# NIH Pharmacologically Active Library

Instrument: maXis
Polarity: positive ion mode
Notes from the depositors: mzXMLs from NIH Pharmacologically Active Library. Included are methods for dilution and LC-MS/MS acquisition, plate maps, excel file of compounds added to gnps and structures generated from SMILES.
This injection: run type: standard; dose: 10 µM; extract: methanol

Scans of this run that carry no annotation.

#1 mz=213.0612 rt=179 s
pk 213.058 341
pk 193.053 265
pk 193.022 124
pk 173.052 162
pk 172.040 137
pk 168.017 68
pk 167.047 401
pk 166.080 184
pk 166.043 999
pk 154.041 188
pk 152.029 162
pk 150.031 111
pk 147.035 120
pk 146.038 120
pk 145.025 188
pk 144.038 457
pk 140.039 175
pk 139.938 171
pk 139.033 162
pk 129.944 111
pk 126.038 154
pk 123.077 205
pk 120.951 184
pk 117.053 115
pk 115.921 124
pk 111.085 188
pk 106.943 307
pk 102.139 120
pk 101.001 128
pk 98.023 51
pk 94.890 77
pk 89.036 209
pk 67.884 60

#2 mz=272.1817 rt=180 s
pk 254.120 327
pk 232.101 241
pk 231.053 388
pk 214.963 422
pk 204.026 258
pk 202.808 207
pk 202.104 353
pk 202.074 500
pk 200.806 190
pk 184.172 405
pk 178.004 413
pk 174.955 327
pk 156.972 422
pk 146.115 879
pk 145.049 586
pk 144.976 396
pk 127.038 655
pk 123.119 655
pk 123.103 319
pk 115.034 439
pk 102.091 999

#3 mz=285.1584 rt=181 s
pk 285.155 577
pk 256.153 197
pk 255.148 999
pk 238.104 174
pk 227.114 290
pk 226.105 268
pk 222.057 120
pk 203.112 94
pk 198.091 92
pk 195.094 96
pk 183.115 133
pk 182.093 112
pk 177.092 109
pk 175.085 90
pk 147.052 122
pk 145.047 686
pk 138.107 92
pk 136.093 384
pk 135.090 752
pk 135.056 161
pk 134.942 92
pk 132.077 167
pk 123.117 99
pk 121.064 380
pk 111.923 103
pk 108.065 272
pk 107.059 716
pk 106.060 90
pk 105.071 92
pk 104.063 96
pk 103.080 101
pk 103.052 559
pk 99.980 90
pk 95.070 94
pk 93.057 694
pk 85.872 107

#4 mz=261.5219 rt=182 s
pk 237.886 106
pk 234.957 115
pk 203.112 163
pk 202.199 35
pk 202.105 512
pk 198.932 166
pk 198.183 147
pk 192.928 77
pk 170.085 115
pk 169.090 86
pk 164.974 147
pk 146.054 122
pk 145.048 410
pk 128.104 295
pk 126.058 154
pk 124.112 150
pk 124.074 160
pk 123.136 118
pk 123.115 285
pk 120.059 106
pk 117.112 202
pk 116.106 842
pk 114.096 179
pk 108.082 70
pk 102.090 999
pk 101.950 90
pk 101.023 125
pk 99.050 125
pk 95.088 118
pk 90.979 157
pk 85.992 83

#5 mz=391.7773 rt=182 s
pk 390.263 291
pk 389.229 427
pk 386.270 406
pk 364.926 531
pk 341.725 468
pk 324.214 593
pk 316.204 312
pk 306.312 406
pk 279.038 406
pk 259.873 489
pk 247.967 520
pk 241.135 333
pk 216.123 905
pk 205.125 354
pk 202.106 666
pk 199.983 385
pk 198.183 427
pk 188.886 354
pk 187.090 333
pk 159.011 291
pk 151.025 572
pk 150.024 603
pk 149.950 343
pk 149.019 416
pk 148.911 406
pk 145.052 728
pk 142.122 510
pk 128.986 489
pk 128.115 291
pk 124.119 500
pk 123.114 479
pk 117.109 416
pk 116.125 468
pk 116.106 999
pk 103.096 375
pk 102.090 448

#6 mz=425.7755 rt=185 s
pk 425.775 229
pk 402.212 159
pk 385.234 174
pk 326.213 164
pk 324.215 154
pk 318.896 159
pk 316.002 194
pk 303.185 169
pk 302.191 204
pk 299.196 169
pk 285.183 497
pk 284.193 283
pk 268.038 234
pk 257.900 189
pk 245.150 358
pk 242.135 154
pk 228.124 224
pk 206.186 159
pk 204.105 179
pk 203.113 224
pk 202.105 999
pk 185.146 234
pk 184.132 765
pk 166.157 194
pk 157.167 219
pk 156.104 268
pk 145.046 904
pk 143.092 239
pk 138.089 283
pk 123.116 437
pk 110.095 229
pk 109.953 224
pk 102.090 447
pk 99.048 313
pk 98.058 149
pk 95.085 204

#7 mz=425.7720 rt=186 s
pk 415.419 109
pk 393.849 148
pk 385.731 124
pk 385.238 107
pk 384.742 107
pk 369.269 100
pk 327.210 109
pk 324.212 148
pk 310.310 117
pk 285.178 216
pk 284.684 262
pk 284.180 148
pk 257.945 102
pk 253.147 114
pk 245.143 119
pk 228.120 109
pk 203.117 272
pk 203.029 107
pk 202.105 999
pk 189.061 107
pk 184.164 107
pk 184.131 309
pk 183.083 139
pk 155.986 124
pk 155.028 95
pk 145.047 134
pk 143.097 126
pk 142.935 100
pk 140.143 117
pk 134.141 95
pk 131.928 126
pk 124.123 173
pk 123.115 209
pk 120.129 141
pk 58.018 102
pk 56.942 109

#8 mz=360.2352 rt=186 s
pk 360.237 391
pk 298.955 348
pk 288.902 532
pk 285.156 608
pk 276.276 54
pk 255.158 489
pk 243.086 413
pk 222.116 456
pk 213.111 456
pk 202.097 597
pk 182.104 358
pk 159.064 423
pk 146.117 999
pk 140.140 543
pk 123.112 315
pk 115.034 478
pk 106.086 271
pk 103.094 423
pk 102.092 391
pk 99.044 586

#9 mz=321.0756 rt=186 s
pk 297.861 129
pk 278.035 145
pk 276.019 990
pk 275.027 173
pk 274.020 999
pk 270.134 117
pk 268.902 132
pk 255.095 145
pk 246.865 167
pk 245.997 145
pk 244.987 170
pk 227.140 135
pk 202.128 129
pk 201.094 142
pk 198.954 120
pk 195.085 135
pk 194.094 164
pk 193.092 148
pk 188.085 117
pk 180.080 362
pk 170.961 129
pk 168.962 120
pk 168.076 202
pk 167.071 369
pk 166.933 132
pk 166.067 139
pk 145.049 167
pk 143.089 192
pk 141.021 123
pk 139.077 123
pk 133.103 126
pk 130.065 139
pk 118.065 265
pk 102.088 126
pk 95.082 167
pk 76.978 129

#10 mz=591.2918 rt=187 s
pk 445.359 61
pk 445.250 233
pk 394.802 157
pk 373.246 157
pk 369.797 208
pk 346.040 304
pk 342.837 142
pk 326.145 213
pk 313.689 101
pk 309.133 56
pk 308.150 320
pk 308.136 243
pk 307.178 117
pk 307.139 999
pk 307.090 157
pk 300.833 51
pk 295.119 264
pk 284.847 304
pk 281.912 183
pk 270.975 254
pk 265.962 213
pk 248.274 238
pk 227.842 218
pk 202.117 147
pk 199.129 243
pk 178.116 188
pk 159.094 208
pk 154.924 264
pk 122.966 61

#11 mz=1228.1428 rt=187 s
pk 1141.410 50
pk 1037.656 74
pk 1023.280 57
pk 1004.735 38
pk 949.615 50
pk 949.192 36
pk 945.002 63
pk 944.014 55
pk 912.263 54
pk 909.662 36
pk 863.651 72
pk 861.576 55
pk 791.881 43
pk 783.613 50
pk 699.369 66
pk 506.728 39
pk 424.166 36
pk 374.297 33
pk 359.071 50
pk 338.016 54
pk 325.179 58
pk 325.148 125
pk 311.226 55
pk 310.328 36
pk 309.141 50
pk 308.145 280
pk 307.306 77
pk 307.140 999
pk 307.062 57
pk 267.178 46
pk 252.242 58
pk 245.055 68
pk 186.171 88
pk 174.937 57
pk 173.128 44

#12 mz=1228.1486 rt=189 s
pk 1185.811 71
pk 1146.149 65
pk 1134.870 86
pk 1131.238 127
pk 1128.074 83
pk 1105.406 65
pk 1096.992 116
pk 1065.609 80
pk 1062.818 107
pk 1007.683 101
pk 996.550 92
pk 985.953 50
pk 984.935 59
pk 970.794 104
pk 947.212 95
pk 944.017 98
pk 887.852 110
pk 872.717 119
pk 848.741 113
pk 788.758 175
pk 682.964 104
pk 382.676 107
pk 368.069 104
pk 363.144 113
pk 325.142 125
pk 309.143 151
pk 308.142 548
pk 307.794 41
pk 307.138 999
pk 303.116 77
pk 297.229 98
pk 270.965 74
pk 212.009 139
pk 199.061 130
pk 166.809 59
pk 117.062 142

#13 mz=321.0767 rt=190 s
pk 277.018 215
pk 276.019 932
pk 275.024 105
pk 274.022 999
pk 265.871 72
pk 252.270 78
pk 246.981 76
pk 246.128 89
pk 245.990 74
pk 244.978 83
pk 234.996 90
pk 227.092 83
pk 202.103 96
pk 194.092 266
pk 193.155 85
pk 193.090 99
pk 180.081 164
pk 170.963 89
pk 168.069 314
pk 167.072 475
pk 166.066 72
pk 160.952 99
pk 159.065 72
pk 150.062 80
pk 138.182 72
pk 138.089 76
pk 134.977 89
pk 123.117 96
pk 121.097 81
pk 118.065 72
pk 117.053 96
pk 116.108 76
pk 115.036 78
pk 95.002 72
pk 79.916 87
pk 64.023 72

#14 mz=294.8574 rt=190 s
pk 286.205 131
pk 245.149 221
pk 245.117 131
pk 239.956 151
pk 229.122 181
pk 228.120 265
pk 227.124 137
pk 217.023 171
pk 216.125 208
pk 203.110 141
pk 202.932 158
pk 202.151 161
pk 202.108 945
pk 184.096 178
pk 162.076 148
pk 159.062 292
pk 158.931 127
pk 146.057 141
pk 145.048 808
pk 143.090 151
pk 142.124 158
pk 129.108 151
pk 128.102 174
pk 127.052 154
pk 126.055 178
pk 125.047 161
pk 123.114 999
pk 122.995 154
pk 115.038 151
pk 114.092 154
pk 106.877 144
pk 102.091 510
pk 101.021 168
pk 99.043 480
pk 95.085 188
pk 93.070 151

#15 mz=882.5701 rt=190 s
pk 882.557 999
pk 807.007 238
pk 784.476 246
pk 779.334 349
pk 770.762 278
pk 751.548 301
pk 737.239 262
pk 697.049 206
pk 679.727 238
pk 668.433 309
pk 581.377 270
pk 579.871 254
pk 528.847 270
pk 500.395 198
pk 500.323 238
pk 500.283 262
pk 499.303 460
pk 496.812 222
pk 468.830 428
pk 457.905 214
pk 424.306 206
pk 385.291 468
pk 385.254 325
pk 325.207 293
pk 324.206 626
pk 254.961 389
pk 245.145 214
pk 216.125 595
pk 212.127 309
pk 202.108 666
pk 184.177 460
pk 168.010 198
pk 166.157 293
pk 162.075 412
pk 129.108 246
pk 102.088 301

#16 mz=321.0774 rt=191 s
pk 277.022 150
pk 276.067 92
pk 276.018 999
pk 275.922 76
pk 275.026 196
pk 274.020 871
pk 272.997 89
pk 272.005 78
pk 261.978 94
pk 258.981 74
pk 246.982 142
pk 246.950 72
pk 245.996 102
pk 244.974 76
pk 228.046 92
pk 227.093 74
pk 216.094 109
pk 216.059 92
pk 201.139 100
pk 194.093 89
pk 193.080 81
pk 180.078 159
pk 179.078 85
pk 170.962 109
pk 168.865 78
pk 168.074 98
pk 167.071 910
pk 156.100 107
pk 145.048 74
pk 141.099 100
pk 136.070 83
pk 117.053 85
pk 97.964 87
pk 71.089 105
pk 59.920 83
pk 49.962 72

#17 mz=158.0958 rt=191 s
pk 158.094 647
pk 156.085 851
pk 142.062 240
pk 140.044 833
pk 139.051 684
pk 133.007 500
pk 117.055 833
pk 116.063 240
pk 106.957 999
pk 98.979 574

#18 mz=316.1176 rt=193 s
pk 313.203 86
pk 300.164 125
pk 284.695 76
pk 274.020 999
pk 273.069 90
pk 271.050 74
pk 269.849 111
pk 262.848 137
pk 260.053 162
pk 244.988 153
pk 232.034 93
pk 231.074 70
pk 228.130 109
pk 224.803 114
pk 197.084 155
pk 194.103 114
pk 188.028 70
pk 184.886 93
pk 183.048 81
pk 180.964 90
pk 180.079 93
pk 174.119 137
pk 170.049 88
pk 167.071 454
pk 167.033 95
pk 158.883 102
pk 156.915 88
pk 154.030 125
pk 143.089 111
pk 123.110 79
pk 120.092 111
pk 116.108 104
pk 112.896 95
pk 107.049 100
pk 93.085 114
pk 59.910 95

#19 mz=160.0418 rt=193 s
pk 146.052 592
pk 143.077 679
pk 143.061 506
pk 142.839 481
pk 142.060 530
pk 141.061 481
pk 139.051 999
pk 131.054 654
pk 116.933 271
pk 114.049 715
pk 107.001 444
pk 106.060 444
pk 99.042 185
pk 61.092 160

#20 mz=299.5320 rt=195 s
pk 284.180 351
pk 273.112 160
pk 245.155 164
pk 229.127 182
pk 228.118 173
pk 228.046 150
pk 218.880 150
pk 216.118 579
pk 214.780 155
pk 202.107 807
pk 200.141 237
pk 198.183 224
pk 195.998 242
pk 184.107 196
pk 182.776 301
pk 159.064 424
pk 146.051 192
pk 145.047 935
pk 144.866 169
pk 143.094 265
pk 142.124 347
pk 139.007 173
pk 126.062 178
pk 124.121 210
pk 123.115 999
pk 121.100 164
pk 116.107 862
pk 116.039 210
pk 115.037 237
pk 111.036 233
pk 102.090 497
pk 99.066 173
pk 99.041 237

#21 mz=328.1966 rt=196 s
pk 311.149 130
pk 310.146 241
pk 308.186 127
pk 268.126 114
pk 263.915 105
pk 256.094 187
pk 253.115 124
pk 252.096 105
pk 245.141 114
pk 238.122 108
pk 228.161 133
pk 227.137 159
pk 217.120 108
pk 216.116 127
pk 212.071 143
pk 210.776 152
pk 208.074 127
pk 207.076 111
pk 203.106 124
pk 202.110 999
pk 199.067 133
pk 197.098 162
pk 183.088 127
pk 176.153 130
pk 176.092 165
pk 168.046 105
pk 146.045 140
pk 145.051 434
pk 143.092 219
pk 140.142 108
pk 123.116 292
pk 101.022 130
pk 99.041 197
pk 85.981 111
pk 77.000 140
pk 72.910 124

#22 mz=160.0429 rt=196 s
pk 156.910 452
pk 142.058 397
pk 139.048 999
pk 120.962 547
pk 120.136 479
pk 118.020 137
pk 117.983 794
pk 115.053 985
pk 110.976 602
pk 106.988 588
pk 106.068 657
pk 89.040 575
pk 63.988 424
pk 57.956 397
pk 53.030 739

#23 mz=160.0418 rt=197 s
pk 158.101 820
pk 141.070 696
pk 140.966 999
pk 140.044 678
pk 128.050 357
pk 118.061 731
pk 104.075 839

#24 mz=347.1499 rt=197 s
pk 347.146 940
pk 319.125 272
pk 318.123 214
pk 318.110 285
pk 317.137 908
pk 312.171 272
pk 291.102 208
pk 284.091 201
pk 283.910 260
pk 270.068 266
pk 244.079 260
pk 240.095 298
pk 202.106 383
pk 201.097 201
pk 199.039 305
pk 198.085 318
pk 197.077 999
pk 192.075 260
pk 171.050 311
pk 170.070 208
pk 169.103 350
pk 169.053 843
pk 164.977 279
pk 160.934 292
pk 157.049 376
pk 156.049 221
pk 155.048 493
pk 151.044 188
pk 145.089 266
pk 143.084 260
pk 142.037 610
pk 139.108 266
pk 119.902 227
pk 107.058 260
pk 106.062 266
pk 91.053 208

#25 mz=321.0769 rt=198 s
pk 277.022 239
pk 276.019 999
pk 275.028 271
pk 274.022 875
pk 247.993 95
pk 246.982 124
pk 246.123 61
pk 245.988 93
pk 244.982 266
pk 227.099 63
pk 223.173 68
pk 220.840 63
pk 196.966 68
pk 195.101 191
pk 194.095 331
pk 192.901 60
pk 188.077 64
pk 180.079 175
pk 171.907 84
pk 168.078 247
pk 167.072 907
pk 166.067 107
pk 152.966 69
pk 152.059 67
pk 140.056 65
pk 139.051 164
pk 133.046 60
pk 125.001 77
pk 118.926 60
pk 118.058 61
pk 118.027 80
pk 117.058 118
pk 102.086 64
pk 101.897 76
pk 92.088 59
pk 91.050 61

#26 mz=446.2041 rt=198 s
pk 444.162 328
pk 429.194 749
pk 428.194 999
pk 341.001 272
pk 325.157 289
pk 307.139 611
pk 293.153 244
pk 293.119 294
pk 292.134 416
pk 291.139 278
pk 290.108 244
pk 281.134 250
pk 275.060 250
pk 268.964 300
pk 266.117 266
pk 252.096 644
pk 249.119 294
pk 248.090 250
pk 240.109 322
pk 228.113 244
pk 227.092 244
pk 224.102 255
pk 224.071 339
pk 219.083 244
pk 216.097 316
pk 206.072 244
pk 203.912 272
pk 202.103 278
pk 196.078 261
pk 187.074 333
pk 175.082 466
pk 172.072 244
pk 165.072 355
pk 128.050 289
pk 106.037 289
pk 105.027 261

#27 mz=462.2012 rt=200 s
pk 462.200 557
pk 444.190 999
pk 426.188 403
pk 422.124 432
pk 421.159 403
pk 398.449 461
pk 392.941 423
pk 360.157 490
pk 323.139 432
pk 322.157 547
pk 313.161 432
pk 310.142 403
pk 306.100 423
pk 295.157 490
pk 291.116 423
pk 284.155 528
pk 266.122 461
pk 264.098 490
pk 263.124 461
pk 250.101 451
pk 250.040 653
pk 245.071 538
pk 242.120 432
pk 238.088 730
pk 225.078 394
pk 224.071 500
pk 221.091 624
pk 217.076 413
pk 207.096 403
pk 197.061 413
pk 192.072 451
pk 185.157 586
pk 154.080 519
pk 133.074 451
pk 130.062 403
pk 105.032 432

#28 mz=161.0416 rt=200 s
pk 155.956 241
pk 154.068 362
pk 153.047 483
pk 139.052 801
pk 130.124 307
pk 120.070 417
pk 118.065 999
pk 108.955 702
pk 104.138 428
pk 97.986 648
pk 95.027 450
pk 55.035 439

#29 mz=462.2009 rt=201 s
pk 445.182 345
pk 444.193 856
pk 426.179 600
pk 341.151 470
pk 340.916 255
pk 324.138 273
pk 323.136 999
pk 320.961 246
pk 309.862 246
pk 296.120 264
pk 295.142 340
pk 290.120 309
pk 277.306 260
pk 265.091 345
pk 257.102 372
pk 256.129 403
pk 255.124 372
pk 252.789 282
pk 250.122 515
pk 246.133 412
pk 240.102 609
pk 238.088 627
pk 237.080 251
pk 228.102 273
pk 224.069 435
pk 220.073 376
pk 216.065 260
pk 213.078 618
pk 212.069 735
pk 211.069 390
pk 210.065 372
pk 207.079 255
pk 201.099 237
pk 200.090 237
pk 172.099 390
pk 105.033 636

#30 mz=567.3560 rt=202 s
pk 567.360 999
pk 562.784 195
pk 485.284 579
pk 445.733 348
pk 445.267 287
pk 424.318 210
pk 395.866 241
pk 395.055 297
pk 384.848 190
pk 370.943 200
pk 368.245 256
pk 311.209 292
pk 300.212 230
pk 286.175 230
pk 285.182 522
pk 284.202 271
pk 284.173 348
pk 284.088 241
pk 279.857 179
pk 268.977 236
pk 258.850 205
pk 245.144 282
pk 243.133 200
pk 241.132 225
pk 229.124 205
pk 228.143 184
pk 227.128 200
pk 196.196 256
pk 190.204 195
pk 166.157 184
pk 153.945 215
pk 145.051 184
pk 128.104 236
pk 123.117 271
pk 110.097 302
pk 106.943 251
